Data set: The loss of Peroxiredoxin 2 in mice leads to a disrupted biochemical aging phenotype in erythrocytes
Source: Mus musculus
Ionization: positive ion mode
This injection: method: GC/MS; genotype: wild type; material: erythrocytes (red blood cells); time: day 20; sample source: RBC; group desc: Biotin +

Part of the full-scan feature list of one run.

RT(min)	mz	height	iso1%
14.72	66.1	2.3e5	-
14.72	225.1	2.3e5	-
14.72	65.1	2.2e5	-
14.72	184.2	2.0e5	-
14.72	258.4	1.9e5	-
14.72	226.5	1.8e5	-
14.72	340.1	1.8e5	-
14.72	297.3	1.7e5	-
14.72	285.2	1.7e5	-
14.72	239.2	1.7e5	-
14.72	314.6	1.7e5	-
14.72	222.2	1.7e5	-
14.72	316.3	1.6e5	-
14.72	442.3	1.6e5	-
14.72	250.2	1.5e5	-
14.72	441.4	1.5e5	-
14.72	430.3	1.4e5	-
14.72	88.3	1.3e5	-
14.72	345.3	1.2e5	-
14.72	317.2	1.2e5	-
14.72	363.9	1.1e5	-
14.72	251.0	1.1e5	-
14.72	318.3	1.1e5	-
14.72	321.2	1.1e5	-
14.72	346.2	1.0e5	-
14.72	269.1	1.0e5	-
14.72	315.5	1.0e5	-
14.72	310.3	9.7e4	-
14.72	401.1	9.7e4	-
14.72	362.7	9.2e4	-
14.72	291.4	9.0e4	-
14.72	348.5	8.9e4	-
14.72	268.1	8.3e4	-
14.72	264.3	8.0e4	-
14.72	431.3	7.8e4	-
14.72	349.4	7.8e4	-
14.72	415.6	7.1e4	-
14.72	347.3	6.8e4	-
14.72	309.3	6.6e4	-
14.72	224.3	6.3e4	-
